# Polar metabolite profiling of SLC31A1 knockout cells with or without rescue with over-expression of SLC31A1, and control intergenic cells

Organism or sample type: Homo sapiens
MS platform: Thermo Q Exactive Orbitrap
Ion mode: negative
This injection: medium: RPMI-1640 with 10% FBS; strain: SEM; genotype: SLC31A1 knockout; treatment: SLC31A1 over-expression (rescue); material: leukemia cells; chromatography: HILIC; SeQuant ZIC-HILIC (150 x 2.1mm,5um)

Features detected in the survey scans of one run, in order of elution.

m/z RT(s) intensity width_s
198.986 440 3.2e5 73
233.030 441 3.0e6 12
625.950 442 3.8e6 24
758.967 442 1.2e6 6
550.985 442 9.7e5 10
426.955 442 7.6e5 27
274.001 442 6.3e5 3
228.013 442 4.9e5 3
516.996 442 4.4e5 4
335.025 442 4.3e5 12
586.993 442 3.8e5 12
181.026 442 3.6e5 30
298.003 443 2.5e6 14
548.969 443 1.7e6 10
166.054 443 1.1e6 88
155.046 443 8.0e5 19
291.025 443 5.2e5 13
379.123 443 4.3e5 16
334.023 445 3.4e6 13
120.070 445 3.2e6 16
155.012 445 2.1e6 11
290.033 445 1.4e6 13
335.015 445 1.1e6 15
505.068 445 5.2e5 13
182.997 445 5.1e5 17
109.041 445 5.1e5 40
244.027 445 3.4e5 3
458.903 446 4.1e6 62
330.040 447 8.9e5 24
237.124 447 7.6e5 84
215.020 447 5.8e5 24
192.088 447 5.5e5 16
271.057 447 3.3e5 16
88.988 447 3.2e5 21
221.060 447 3.2e5 9
297.912 448 1.1e6 15
288.918 448 2.1e6 67
100.004 448 1.4e6 40
231.051 449 3.3e5 21
122.976 450 1.0e6 22
190.036 450 6.0e5 11
272.883 450 5.8e5 10
152.002 450 5.2e5 10
157.051 450 3.7e5 8
363.977 450 3.3e5 13
461.905 450 3.2e5 20
198.954 450 3.2e5 27
330.016 451 3.8e6 6
394.993 451 3.6e6 8
394.939 451 3.3e6 3
276.988 451 2.9e6 3
303.975 451 2.8e6 3
275.980 451 2.8e6 3
273.977 451 2.5e6 3
269.039 451 2.3e6 3
274.001 451 1.9e6 5
261.980 451 1.6e6 4
228.013 451 1.6e6 4
395.001 451 1.3e6 3
321.986 451 1.3e6 3
321.001 451 1.2e6 3
372.958 451 1.1e6 3
277.996 451 1.1e6 3
456.940 451 8.2e5 5
380.987 451 8.0e5 3
556.982 451 7.7e5 3
343.967 451 7.3e5 3
395.008 451 6.6e5 4
395.177 451 6.4e5 4
245.016 451 6.3e5 3
301.011 451 5.6e5 5
394.753 451 4.9e5 2
432.921 451 4.0e5 3
547.976 451 4.0e5 5
316.041 451 3.6e5 5
148.994 451 7.0e5 25
195.906 451 5.2e5 18
194.906 453 3.5e6 14
138.020 453 3.3e6 30
275.041 453 2.4e6 11
111.020 453 1.5e6 19
277.944 453 7.7e5 25
127.051 453 5.9e5 22
531.969 453 5.6e5 16
260.058 453 4.4e5 12
199.991 453 4.0e5 29
321.063 453 3.6e5 13
402.026 453 3.5e5 10
305.052 454 5.7e5 14
235.046 454 3.2e5 10
151.061 455 3.1e6 14
331.011 455 2.2e6 4
394.944 455 2.0e6 23
122.991 455 1.9e6 13
181.992 455 1.3e6 6
394.931 455 1.2e6 3
812.921 455 1.2e6 5
110.991 455 1.2e6 6
275.980 455 1.1e6 3
273.977 455 1.1e6 3
626.953 455 1.0e6 24
303.974 455 8.9e5 3
87.885 455 8.2e5 6
228.013 455 7.8e5 4
98.743 455 7.4e5 62
299.965 455 6.9e5 12
196.979 455 6.6e5 5
100.986 455 6.6e5 89
87.883 455 6.4e5 6
518.949 455 6.2e5 24
277.995 455 6.1e5 3
107.991 455 6.1e5 10
138.002 455 5.7e5 18
417.950 455 5.6e5 3
395.172 455 5.6e5 6
231.982 455 5.5e5 3
627.946 455 5.3e5 24
301.011 455 4.8e5 5
261.981 455 4.5e5 3
394.923 455 4.5e5 5
135.986 455 4.3e5 17
492.897 455 4.1e5 8
94.983 455 4.1e5 13
394.909 455 3.9e5 6
231.062 455 3.6e5 4
211.018 455 3.6e5 17
151.981 455 3.6e5 14
335.074 455 3.3e5 10
132.030 456 1.2e6 14
264.077 456 1.0e6 6
221.047 456 9.8e5 5
246.043 456 7.0e5 8
287.044 456 5.3e5 11
250.046 456 4.4e5 8
277.037 458 2.0e6 14
203.037 458 1.1e6 26
120.067 458 1.0e6 13
234.079 458 6.7e5 7
189.091 458 4.8e5 10
784.150 458 3.9e5 6
230.048 458 3.5e5 8
398.158 458 3.3e5 13
99.020 458 3.3e5 11
76.970 459 2.8e6 45
189.021 459 1.6e6 11
163.025 459 1.4e6 27
276.041 459 6.3e5 11
223.046 459 4.6e5 16
202.049 459 4.2e5 14
188.025 459 4.0e5 10
202.040 459 3.6e5 13
72.993 461 1.9e6 57
96.978 461 1.3e6 45
233.047 461 9.1e5 21
105.048 461 4.3e5 6
296.013 461 4.1e5 20
219.117 461 3.6e5 8
183.041 461 3.2e5 18
208.993 463 3.7e6 24
187.072 463 1.6e6 14
131.016 463 1.5e6 21
297.009 463 1.4e6 21
275.958 463 1.3e6 18
330.980 463 1.1e6 14
207.997 463 1.0e6 26
119.035 463 5.0e5 13
278.999 463 3.6e5 11
341.019 463 3.4e5 9
130.019 463 3.3e5 21
217.016 463 3.2e5 21
275.022 464 1.5e6 5
274.026 464 3.8e5 10
274.038 464 1.2e6 20
214.017 464 8.8e5 19
394.987 464 7.9e5 6
320.043 464 5.7e5 21
395.000 464 4.7e5 11
301.085 464 4.5e5 10
204.945 464 3.8e5 16
101.005 464 3.7e5 16
273.041 464 3.6e5 18
149.046 464 3.4e5 8
197.977 464 3.4e5 16
337.059 466 6.5e5 16
104.991 466 3.9e5 13
231.032 466 3.4e5 19
187.942 467 6.6e5 26
287.923 467 4.8e5 63
387.891 467 4.0e5 15
287.964 469 7.1e5 19
306.064 469 6.9e5 12
98.025 469 3.9e5 54
303.985 469 3.7e5 23
286.970 470 2.0e6 24
192.051 470 1.6e6 40
233.030 470 5.7e5 22
285.974 470 4.9e5 19
291.053 470 4.0e5 5
318.064 472 3.6e5 15
304.981 472 1.4e6 24
105.016 472 6.4e5 6
251.041 472 5.3e5 16
303.052 472 4.3e5 13
218.031 472 4.1e5 6
100.934 472 3.6e5 19
375.852 472 3.2e5 26
186.041 474 3.9e5 14
197.977 474 3.2e5 6
128.035 475 4.2e6 26
459.907 475 8.2e5 26
683.938 475 5.8e5 15
148.994 475 5.1e5 14
94.983 475 4.1e5 26
578.932 475 3.3e5 15
133.014 477 4.3e6 11
130.015 477 4.3e6 37
135.030 477 2.4e6 5
172.958 477 1.5e6 78
304.048 477 1.4e6 18
170.997 477 8.4e5 14
196.029 477 7.9e5 34
518.949 477 7.6e5 18
199.991 477 3.3e5 37
292.072 478 1.0e6 11
190.036 480 4.1e6 35
114.056 480 3.1e6 29
791.942 480 2.5e6 27
116.929 480 2.1e6 59
88.004 480 2.0e6 6
496.887 480 7.0e5 34
289.961 480 5.8e5 23
253.093 480 5.3e5 13
197.977 480 3.6e5 6
273.883 480 3.3e5 17
460.901 481 2.0e6 61
248.046 481 1.5e6 11
247.027 482 1.3e6 13
426.955 482 9.0e5 24
179.056 482 4.3e5 81
232.924 483 3.4e5 4
323.079 485 2.2e6 9
195.906 485 9.5e5 24
808.120 485 6.5e5 19
154.947 485 5.4e5 49
316.981 485 5.1e5 11
322.083 485 5.0e5 10
183.013 485 4.4e5 89
96.985 485 3.6e5 37
151.997 485 3.4e5 27
334.991 485 3.4e5 8
192.911 485 3.3e5 26
239.004 486 9.0e5 11
277.944 486 9.9e5 28
403.556 486 8.8e5 11
111.020 486 8.5e5 27
460.961 486 7.8e5 25
137.987 486 4.3e5 16
187.025 486 3.6e5 24
287.052 488 1.9e6 23
259.094 488 1.5e6 10
215.104 488 8.0e5 11
229.959 488 5.6e5 16
758.967 488 4.6e5 6
203.093 488 3.8e5 10
102.056 490 7.1e5 16
379.979 490 5.3e5 32
350.078 490 5.0e5 11
402.992 490 3.7e5 14
351.074 491 2.0e6 10
297.912 491 1.1e6 41
138.020 491 3.1e6 22
272.883 491 1.8e6 18
175.061 491 6.6e5 16
134.047 491 4.8e5 80
336.075 491 4.3e5 13
148.994 491 3.9e5 6
561.988 491 3.5e5 15
76.970 493 3.0e6 27
154.015 493 2.2e6 41
96.977 493 1.5e6 18
362.054 493 1.2e6 11
344.976 493 1.1e6 12
162.041 493 5.9e5 46
329.902 494 1.2e6 36
95.980 494 1.9e6 81
593.960 494 1.2e6 16
272.022 494 9.3e5 18
362.986 494 5.2e5 6
364.070 494 4.2e5 16
139.015 494 3.9e5 40
198.954 494 3.4e5 40
338.018 494 3.2e5 9
173.082 496 2.2e6 11
343.979 496 4.1e5 11
394.986 498 1.0e6 11
391.969 498 7.5e5 12
245.947 498 5.9e5 14
110.025 498 3.8e5 38
261.042 498 3.3e5 15
328.014 499 5.6e5 11
394.080 499 5.4e5 8
339.018 499 2.0e6 10
222.062 499 1.3e6 10
204.051 499 1.1e6 29
349.014 499 9.7e5 13
343.013 499 7.6e5 10
305.025 499 6.7e5 14
170.939 499 5.1e5 14
319.029 499 4.2e5 16
363.038 499 4.2e5 12
271.026 499 3.2e5 8
236.988 500 6.1e5 26
395.063 500 3.6e5 10
249.042 501 3.6e6 3
219.032 501 3.4e6 5
333.026 501 2.4e6 8
304.036 501 1.8e6 17
323.043 501 1.7e6 16
332.043 501 1.1e6 19
262.950 501 9.0e5 16
248.046 501 8.4e5 4
232.939 501 8.4e5 13
332.031 501 7.6e5 4
275.022 501 7.5e5 6
201.041 501 6.8e5 29
200.950 501 5.2e5 18
164.039 501 5.2e5 13
322.047 501 4.2e5 19
331.047 501 3.8e5 7
80.012 501 3.4e5 49
335.073 502 4.0e5 10
307.066 502 3.7e5 8
134.895 502 4.0e6 5
365.084 502 1.6e6 12
372.074 502 1.2e6 10
123.902 502 1.2e6 11
353.090 502 5.2e5 11
316.981 502 4.2e5 13
100.934 502 3.3e5 8
344.079 504 1.4e6 8
181.072 504 1.1e6 13
363.975 504 7.7e5 12
109.041 504 7.1e5 14
300.977 504 5.6e5 8
125.900 504 5.0e5 8
288.998 504 4.3e5 9
375.085 505 1.6e6 8
374.089 505 4.2e5 7
294.991 505 4.0e5 8
293.032 505 3.7e5 14
178.072 506 8.9e5 10
157.062 506 6.0e5 13
304.048 507 2.0e6 18
295.885 507 1.3e6 13
167.021 507 1.1e6 11
297.883 507 1.1e6 11
325.095 507 4.6e5 11
180.842 507 4.4e5 6
178.844 507 4.2e5 8
185.057 507 3.6e5 8
307.024 507 3.2e5 6
370.128 508 6.8e5 10
75.009 509 3.6e6 6
338.078 509 2.9e6 11
135.023 509 1.9e6 16
211.001 509 1.0e6 11
309.082 509 5.4e5 6
229.959 509 4.8e5 3
157.012 509 4.3e5 8
389.067 509 3.9e5 8
664.118 509 3.8e5 14
197.808 510 2.7e6 17
195.811 510 2.2e6 16
117.019 510 2.0e6 10
199.805 510 1.9e6 13
380.986 510 1.4e6 31
246.047 510 1.0e6 11
274.038 510 5.2e5 10
303.052 510 5.2e5 20
234.955 510 4.6e5 6
279.179 510 3.5e5 5
316.991 512 3.4e6 17
279.069 512 2.6e6 8
321.044 512 1.2e6 11
293.049 512 7.8e5 9
322.994 512 6.0e5 19
278.928 512 5.6e5 11
148.994 512 5.5e5 16
453.087 512 4.6e5 11
135.045 512 4.1e5 8
222.999 512 3.9e5 4
194.986 512 3.7e5 6
191.037 512 3.7e5 6
313.023 514 3.2e6 8
271.067 514 2.0e6 11
244.027 514 1.8e6 13
192.988 514 1.4e6 10
282.060 514 1.1e6 7
351.055 514 8.8e5 9
343.034 514 8.3e5 9
